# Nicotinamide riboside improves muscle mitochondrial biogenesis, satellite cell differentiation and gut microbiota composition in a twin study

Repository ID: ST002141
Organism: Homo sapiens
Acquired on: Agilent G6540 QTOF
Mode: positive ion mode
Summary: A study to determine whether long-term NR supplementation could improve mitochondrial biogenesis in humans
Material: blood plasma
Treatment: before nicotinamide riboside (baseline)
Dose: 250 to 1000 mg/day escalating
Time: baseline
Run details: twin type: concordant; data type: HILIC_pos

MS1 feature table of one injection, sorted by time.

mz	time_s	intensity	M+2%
769.600	57	7.0e2	-
59.060	57	6.6e2	-
142.096	57	6.5e2	-
216.196	57	5.0e2	-
170.126	57	4.9e2	-
184.142	57	4.1e2	-
412.306	58	1.5e3	-
678.562	58	1.2e3	-
746.613	58	7.0e2	-
365.344	58	6.2e2	-
1195.825	58	5.3e2	-
139.052	58	4.5e2	-
753.589	59	1.9e3	-
342.186	59	1.8e3	-
199.126	59	9.6e2	-
330.228	59	7.6e2	-
356.244	59	6.9e2	-
157.132	59	6.5e2	-
337.321	59	5.4e2	-
352.319	59	5.1e2	-
572.461	59	4.0e2	-
241.094	59	1.6e3	-
743.606	59	1.4e3	-
453.397	59	8.9e2	-
391.286	59	6.5e2	-
195.186	59	6.4e2	-
385.352	59	5.7e2	-
136.050	59	5.1e2	-
198.158	59	4.4e2	-
451.390	59	3.7e2	-
116.070	60	2.1e3	-
227.174	60	1.4e3	-
751.573	60	1.1e3	-
336.319	60	1.1e3	-
195.149	60	6.8e2	-
675.676	60	6.7e2	-
155.117	60	6.0e2	-
166.121	60	5.5e2	-
372.274	60	5.1e2	-
522.376	60	4.4e2	-
432.347	60	1.4e3	-
100.112	60	1.0e3	-
364.307	60	5.4e2	-
590.450	60	5.1e2	-
111.091	60	4.9e2	-
283.174	60	4.8e2	-
366.374	60	4.3e2	-
157.170	60	4.3e2	-
211.143	60	3.9e2	-
723.541	61	1.4e3	-
331.236	61	5.5e2	-
319.283	61	5.4e2	-
484.399	61	4.1e2	-
313.328	61	3.8e2	-
741.530	62	1.7e3	22
1404.125	62	1.5e3	98
125.000	62	6.1e2	-
828.437	62	6.0e2	-
125.089	62	5.5e2	-
713.557	62	5.2e2	-
1430.139	62	4.3e2	-
178.159	62	4.1e2	-
1432.155	62	4.0e2	-
739.514	62	1.2e3	-
779.539	62	7.2e2	-
384.274	62	6.9e2	-
767.544	62	5.1e2	-
1403.110	62	4.7e2	-
793.461	62	4.7e2	-
132.065	62	4.5e2	-
830.435	62	4.4e2	-
1392.122	62	4.3e2	-
699.543	63	1.8e3	-
227.128	63	1.2e3	-
102.066	63	9.6e2	-
274.202	64	1.7e3	-
1378.108	64	1.1e3	-
1461.137	64	4.7e2	-
300.200	64	4.5e2	-
802.488	64	4.4e2	-
472.370	64	4.1e2	-
418.208	64	1.5e3	-
356.190	64	7.7e2	-
219.989	64	6.8e2	-
1376.095	64	6.6e2	-
381.340	64	6.1e2	-
740.517	64	6.1e2	-
803.659	64	4.0e2	-
713.500	65	1.1e3	-
408.328	65	1.0e3	-
732.551	65	7.4e2	-
64.015	65	5.6e2	-
113.107	65	4.9e2	-
396.357	65	4.6e2	-
382.257	65	4.5e2	-
206.190	65	4.5e2	-
697.524	65	1.5e3	-
425.367	65	9.0e2	-
621.495	65	8.5e2	-
707.491	65	8.4e2	-
410.345	65	6.0e2	-
746.569	65	5.7e2	-
403.217	65	5.4e2	-
195.185	65	4.9e2	-
334.307	65	4.5e2	-
711.485	65	4.0e2	-
396.332	65	3.9e2	-
414.301	66	1.2e3	-
212.147	66	1.0e3	-
377.188	66	7.3e2	-
213.196	66	4.9e2	-
649.250	66	3.7e2	-
432.310	67	1.1e3	-
378.324	67	1.0e3	-
141.102	67	7.3e2	-
672.521	67	5.9e2	-
143.119	67	9.7e2	-
330.226	67	7.2e2	-
395.325	67	6.8e2	-
434.782	67	6.6e2	-
576.371	67	5.8e2	-
583.372	67	5.7e2	-
450.320	67	5.3e2	-
213.139	67	5.2e2	-
695.509	67	5.0e2	-
199.083	67	4.6e2	-
288.216	67	4.5e2	-
90.935	67	4.4e2	-
358.258	68	1.2e3	-
245.092	68	1.1e3	-
164.103	68	1.0e3	-
659.510	68	9.2e2	-
170.059	68	6.9e2	-
223.217	68	5.4e2	-
200.164	68	5.1e2	-
280.239	68	4.7e2	-
733.554	68	4.2e2	-
669.496	68	3.8e2	-
105.954	68	1.5e3	-
289.292	68	5.0e2	-
600.468	69	1.2e3	-
203.064	69	8.9e2	-
626.304	69	6.6e2	-
358.095	69	5.2e2	-
584.263	70	1.2e3	-
325.204	70	6.6e2	-
174.149	70	6.0e2	-
153.138	70	5.6e2	-
160.134	70	4.8e2	-
302.123	70	4.5e2	-
633.497	70	9.0e2	-
340.354	70	6.1e2	-
634.493	70	6.0e2	-
346.258	70	5.4e2	-
708.495	70	5.3e2	-
193.142	70	4.9e2	-
319.285	70	4.4e2	-
251.154	70	4.1e2	-
327.202	70	4.0e2	-
74.096	71	6.6e2	-
229.199	71	5.8e2	-
283.175	71	5.1e2	-
614.484	71	1.7e3	-
309.299	71	1.0e3	-
285.299	71	7.6e2	-
590.322	71	7.3e2	-
312.157	71	6.2e2	-
300.204	71	4.8e2	-
572.462	71	4.5e2	-
606.293	71	4.5e2	-
116.106	71	4.4e2	-
328.211	71	4.0e2	-
208.134	71	4.0e2	-
114.055	72	1.4e3	-
617.463	72	1.1e3	-
676.285	72	1.1e3	-
606.449	72	8.7e2	-
608.463	72	6.3e2	-
582.293	72	6.2e2	-
730.535	72	4.6e2	-
172.098	72	4.1e2	-
566.321	73	1.5e3	-
299.138	73	1.5e3	-
398.374	73	7.0e2	-
679.511	73	5.6e2	-
128.107	73	2.2e3	-
562.326	73	1.8e3	-
1067.701	73	1.8e3	-
538.536	73	5.3e2	-
340.349	73	4.9e2	-
428.388	73	4.7e2	-
615.257	73	4.0e2	-
1003.705	74	1.7e3	-
168.102	74	1.4e3	-
122.081	74	7.8e2	-
923.012	74	7.8e2	-
133.075	74	5.7e2	-
385.353	74	5.0e2	-
585.474	74	4.1e2	-
1001.691	75	1.8e3	-
578.418	75	1.0e3	-
504.344	75	9.8e2	-
613.253	75	8.9e2	-
262.253	75	6.7e2	-
243.132	75	6.5e2	-
621.271	75	6.4e2	-
600.328	75	4.4e2	-
89.060	75	3.9e2	-
212.144	75	1.5e3	-
560.310	75	1.5e3	-
611.242	75	9.9e2	-
136.062	75	9.1e2	-
600.402	75	8.2e2	-
391.284	75	7.0e2	-
721.582	75	6.3e2	-
1031.706	75	5.1e2	-
366.370	75	4.9e2	-
171.149	75	4.0e2	-
111.055	75	3.9e2	-
440.381	75	3.9e2	-
585.373	76	1.6e3	-
999.675	76	8.8e2	-
719.564	76	8.8e2	-
729.588	76	5.2e2	-
243.207	76	4.6e2	-
462.322	76	3.8e2	-
596.371	76	1.9e3	-
601.265	76	1.5e3	-
558.295	76	1.5e3	-
566.453	76	1.0e3	-
502.328	76	1.0e3	-
609.227	76	6.8e2	-
565.568	76	6.5e2	-
746.565	76	5.8e2	-
1120.593	76	5.4e2	-
122.054	76	5.0e2	-
126.111	76	4.0e2	-
308.295	77	1.8e3	-
717.555	77	8.8e2	-
440.383	77	6.8e2	-
251.182	77	5.9e2	-
1277.904	77	4.6e2	-
428.383	77	4.4e2	-
198.158	77	4.0e2	-
598.387	78	1.6e3	-
1037.656	78	1.1e3	-
1005.689	78	1.1e3	-
466.325	78	1.0e3	-
975.677	78	9.6e2	-
271.166	78	8.3e2	-
1096.603	78	8.3e2	-
1044.585	78	5.2e2	-
576.398	78	4.2e2	-
595.258	78	1.4e3	-
719.571	78	1.0e3	-
1253.905	78	6.7e2	-
378.325	78	6.2e2	-
1080.560	78	5.5e2	-
172.169	78	5.3e2	-
137.046	78	4.9e2	-
385.347	78	4.0e2	-
185.076	79	1.4e3	-
585.229	79	8.6e2	-
1033.723	79	8.3e2	-
365.345	79	6.0e2	-
111.091	79	5.1e2	-
679.513	79	4.8e2	-
590.322	79	1.4e3	-
1135.672	79	1.4e3	-
1061.659	79	1.0e3	-
606.296	79	7.3e2	-
364.306	79	4.9e2	-
1086.664	79	4.6e2	-
181.169	79	3.9e2	-
566.321	80	2.1e3	-
582.297	80	1.0e3	-
672.524	80	5.2e2	-
381.338	80	4.5e2	-
280.236	80	4.2e2	-
629.499	80	4.2e2	-
369.347	80	3.8e2	-
156.113	81	4.6e2	-
1090.684	81	1.8e3	-
175.988	81	7.7e2	-
623.285	81	5.8e2	-
562.326	82	1.6e3	-
506.361	82	1.5e3	-
1591.057	82	1.4e3	54
136.048	82	1.1e3	-
152.021	82	9.1e2	-
249.107	82	8.6e2	-
72.044	82	6.7e2	-
1100.644	82	4.9e2	-
528.433	82	4.8e2	-
585.473	82	4.5e2	-
1589.047	82	1.0e3	-
231.145	82	4.9e2	-
1085.670	82	4.7e2	-
484.413	82	3.8e2	-
776.511	83	8.2e2	-
1587.031	83	6.0e2	-
1098.625	83	4.6e2	-
396.163	84	1.2e3	-
1055.702	84	8.3e2	-
534.354	84	7.6e2	-
621.274	84	7.0e2	-
271.166	84	6.2e2	-
523.091	84	5.9e2	-
580.409	84	5.5e2	-
682.328	84	2.2e3	-
217.015	84	1.3e3	-
1053.688	84	9.7e2	-
1563.023	84	9.6e2	-
532.339	84	9.0e2	-
615.487	84	7.3e2	-
526.864	84	7.1e2	-
219.014	84	6.2e2	-
1279.912	84	5.8e2	-
1109.639	84	4.5e2	-
1106.618	85	1.9e3	-
1561.017	85	1.1e3	-
583.254	85	6.9e2	-
1277.899	85	5.2e2	-
195.149	85	4.5e2	-
174.127	85	3.8e2	-
1027.689	86	2.1e3	-
578.393	86	1.6e3	-
1082.610	86	5.8e2	-
319.285	86	5.0e2	-
186.077	86	4.2e2	-
498.190	86	7.3e2	-
1054.628	86	5.8e2	-
659.508	86	4.2e2	-
257.112	86	4.1e2	-
289.289	86	3.9e2	-
1031.630	87	1.1e3	-
1030.127	87	1.1e3	-
1533.981	87	7.0e2	-
255.147	87	6.5e2	-
782.968	87	5.3e2	-
528.300	87	4.7e2	-
313.274	87	2.1e3	-
599.440	87	7.0e2	-
582.423	87	4.5e2	-
1525.965	87	4.3e2	-
166.063	88	2.1e3	-
1018.129	88	2.0e3	-
1508.986	88	1.7e3	-
104.107	88	9.5e2	-
1265.791	88	7.0e2	-
1253.900	88	6.9e2	-
318.227	88	4.5e2	-
613.419	88	4.3e2	-
671.318	88	4.1e2	-
1539.915	88	4.0e2	-
1044.581	89	1.4e3	27
770.463	89	1.1e3	-
1484.989	89	9.1e2	-
506.321	89	8.4e2	-
523.297	89	8.0e2	-
540.306	89	4.9e2	-
1032.127	89	3.9e2	-
595.256	89	1.8e3	-
704.575	89	4.3e2	-
1029.125	89	3.8e2	-
384.774	90	2.1e3	-
506.360	90	1.5e3	-
1011.639	90	1.4e3	-
532.280	90	9.4e2	-
208.133	90	7.7e2	-
476.312	90	7.5e2	-
378.327	90	6.1e2	-
645.492	90	5.1e2	-
782.568	90	2.1e3	-
1001.660	90	1.3e3	-
640.317	90	1.1e3	-
999.652	90	8.7e2	-
282.277	90	6.2e2	-
195.186	90	5.5e2	-
422.351	90	4.1e2	-
480.309	91	2.2e3	-
504.308	91	1.6e3	-
210.161	91	5.3e2	-
307.146	91	4.5e2	-
277.198	91	4.1e2	-
229.198	91	4.0e2	-
319.165	92	2.2e3	-
132.102	92	1.5e3	-
584.263	92	8.9e2	-
711.102	92	8.6e2	-
428.335	92	8.1e2	-
574.315	92	7.5e2	-
266.225	92	6.0e2	-
1206.427	92	5.9e2	-
454.372	92	5.5e2	-
560.332	92	4.8e2	-
158.104	92	4.5e2	-
396.356	92	4.0e2	-
289.293	92	3.9e2	-
181.084	92	2.1e3	-
